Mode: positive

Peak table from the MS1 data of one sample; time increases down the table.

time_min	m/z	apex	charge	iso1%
18.15	250.871	4.1e0	-	-
18.16	109.022	7.1e0	-	-
18.17	244.879	3.0e1	-	-
18.17	137.991	7.1e0	-	-
18.18	115.969	3.6e1	-	-
18.18	355.784	3.0e0	-	-
18.19	435.722	9.1e0	-	-
18.20	276.908	2.4e1	-	-
18.20	291.866	1.2e1	-	-
18.21	302.886	4.1e0	-	-
18.21	236.939	4.1e0	-	-
18.21	139.031	3.0e0	-	-
18.22	361.793	1.0e1	-	-
18.23	304.896	2.4e1	-	-
18.23	137.967	9.1e0	-	-
18.23	454.807	4.1e0	-	-
18.24	408.791	3.6e1	-	-
18.24	149.959	1.2e1	-	-
18.24	113.900	4.1e0	-	-
18.24	141.892	3.0e0	-	-
18.25	299.920	5.8e0	-	-
18.27	143.962	3.9e1	-	-
18.27	597.645	6.1e0	-	-
18.27	108.969	6.1e0	-	-
18.27	532.834	2.0e0	-	-
18.27	149.017	2.0e0	-	-
18.27	277.861	7.1e0	-	-
18.27	146.939	6.3e0	-	-
18.27	472.714	2.0e0	-	-
18.28	241.892	2.4e1	-	-
18.28	114.870	2.0e0	-	-
18.29	158.005	8.1e0	-	-
18.29	125.973	8.1e0	-	-
18.29	147.962	8.1e0	-	-
18.29	178.992	6.1e0	-	-
18.29	101.059	4.1e0	-	-
18.29	721.599	2.0e0	-	-
18.30	263.874	2.5e1	-	-
18.30	112.960	1.9e1	-	-
18.31	149.954	1.8e1	-	-
18.31	509.722	8.1e0	-	-
18.31	100.931	6.1e0	-	-
18.32	111.969	3.2e1	-	-
18.32	135.955	1.0e1	-	-
18.32	185.987	6.1e0	-	-
18.32	131.928	5.6e0	-	-
18.32	100.010	3.2e0	-	-
18.32	101.010	2.1e0	-	-
18.33	169.982	7.4e0	-	-
18.34	143.963	3.8e1	-	-
18.34	287.890	2.7e1	-	-
18.34	363.801	2.3e1	-	-
18.34	151.952	7.1e0	-	-
18.34	102.946	2.0e0	-	-
18.35	287.896	2.1e1	-	-
18.35	512.824	1.0e1	-	-
18.35	221.072	2.0e0	-	-
18.36	140.959	1.0e1	-	-
18.36	108.961	4.1e0	-	-
18.37	244.870	8.1e0	-	-
18.38	100.014	3.0e0	-	-
18.39	140.967	1.0e1	-	-
18.40	318.794	1.0e1	-	-
18.40	147.046	3.0e0	-	-
18.41	118.945	2.3e1	-	-
18.42	149.963	8.5e0	-	-
18.43	512.830	6.1e0	-	-
18.43	102.016	5.2e0	-	-
18.43	101.969	5.1e0	-	-
18.43	153.948	7.1e0	-	-
18.44	262.869	1.1e1	-	-
18.44	239.894	4.1e0	-	-
18.44	297.077	3.0e0	-	-
18.45	338.852	1.0e1	-	-
18.45	235.877	7.1e0	-	-
18.45	100.933	7.1e0	-	-
18.46	111.974	2.1e1	-	-
18.46	140.956	7.1e0	-	-
18.46	125.980	4.1e0	-	-
18.47	112.017	4.1e0	-	-
18.48	147.946	4.1e0	-	-
18.49	118.948	2.7e1	-	-
18.49	176.977	4.1e0	-	-
18.49	272.914	2.0e0	-	-
18.49	112.964	1.3e1	-	-
18.49	183.967	6.1e0	-	-
18.49	425.796	3.0e0	-	-
18.50	102.100	4.1e0	-	-
18.51	114.968	1.6e1	-	-
18.51	103.959	5.1e0	-	-
18.51	420.798	2.0e0	-	-
18.52	143.964	4.0e1	-	-
18.52	287.892	1.4e1	-	-
18.53	155.971	4.1e0	-	-
18.53	102.013	3.0e0	-	-
18.54	246.874	2.6e1	-	-
18.54	149.958	8.6e0	-	-
18.54	280.862	4.1e0	-	-
18.54	481.718	3.0e0	-	-
18.55	137.968	7.1e0	-	-
